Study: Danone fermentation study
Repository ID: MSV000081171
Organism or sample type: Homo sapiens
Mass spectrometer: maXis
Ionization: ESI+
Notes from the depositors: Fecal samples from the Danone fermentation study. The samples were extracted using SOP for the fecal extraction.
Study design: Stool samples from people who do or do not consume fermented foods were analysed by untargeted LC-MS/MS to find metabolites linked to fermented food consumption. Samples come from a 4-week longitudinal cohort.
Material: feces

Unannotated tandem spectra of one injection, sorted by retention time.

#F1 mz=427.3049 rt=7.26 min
mz,intensity
427.3055,100
425.2161,55
425.2852,14
365.2010,11
315.1767,8
425.3463,6
121.0316,6
301.1388,6
166.0907,5
309.2414,5
107.0888,4
289.2174,4
303.1912,4
348.0541,4

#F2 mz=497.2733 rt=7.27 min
mz,intensity
497.2744,100
441.2098,14
442.2175,11
494.5772,9
495.3121,5
495.2555,4
385.1112,3
330.2426,3
385.1746,3
324.2957,3
141.1342,3
379.0596,3
495.5731,3
329.0955,3

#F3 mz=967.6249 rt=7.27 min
mz,intensity
967.6176,100
921.6230,18
963.6646,14
167.0881,6
922.6227,6
956.6086,6
337.1123,6
786.3808,5
963.5012,5
401.2206,5
420.2503,5
713.5369,5
725.5472,5
775.6944,5

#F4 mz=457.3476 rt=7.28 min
mz,intensity
457.3466,100
455.3535,12
121.1042,9
121.0474,8
111.0847,8
275.1649,7
359.1022,7
229.0141,6
359.1794,6
337.0820,6
215.1846,6
233.2281,6
83.0467,6
175.1421,6

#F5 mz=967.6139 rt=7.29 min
mz,intensity
967.6179,100
963.6821,10
964.6661,9
87.0424,9
963.5728,7
921.6287,7
870.6215,6
965.5723,5
499.2761,5
708.4210,5
88.0394,5
356.2564,5
649.3141,5
181.0910,4

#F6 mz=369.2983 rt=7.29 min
mz,intensity
369.2966,100
367.1459,20
119.0846,6
249.0152,5
129.1024,4
111.0392,4
366.8206,4
87.0388,4
164.0762,3
186.8990,3
335.3026,3
283.2765,3
255.1292,3
220.9373,3

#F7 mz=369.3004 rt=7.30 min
mz,intensity
369.2974,100
125.1303,14
367.1300,13
367.1719,12
367.2782,11
247.1698,9
322.9626,9
166.0979,7
173.1021,7
307.0532,7
139.1474,7
325.2780,7
161.1318,6
176.9866,6

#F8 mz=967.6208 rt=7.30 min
mz,intensity
967.6168,100
601.3080,7
164.9302,7
921.6448,7
863.6522,7
565.2953,6
213.0068,6
905.8807,5
225.0329,5
365.1377,5
865.8948,5
939.0281,5
385.2504,5
787.8350,5

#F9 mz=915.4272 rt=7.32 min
mz,intensity
601.3113,100
602.3114,26
789.9923,9
315.0996,9
677.9741,6
603.3174,6
247.9347,5
179.0686,5
527.2446,4
433.9434,4
545.2471,4
250.9163,4
259.0347,3
499.2516,2

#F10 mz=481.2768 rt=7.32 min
mz,intensity
481.2739,100
382.8649,4
176.9816,3
111.0483,3
167.0752,3
333.8331,3
437.3456,3
479.3835,3
107.0825,3
87.0445,3
129.1237,2
383.2582,2
109.1059,2
337.2976,2

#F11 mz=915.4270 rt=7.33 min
mz,intensity
601.3101,100
602.3154,27
789.9888,18
677.9780,16
315.0971,10
247.9350,8
565.9637,8
321.9253,7
259.0357,7
603.3202,6
499.2373,4
601.2387,4
179.0711,3
545.2514,3

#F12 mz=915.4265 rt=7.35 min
mz,intensity
601.3132,100
602.3154,29
789.9918,12
677.9731,11
315.0972,8
603.3129,6
321.9342,6
565.9645,4
545.2504,4
247.9324,4
527.2393,4
499.2474,3
259.0369,3
657.9701,3
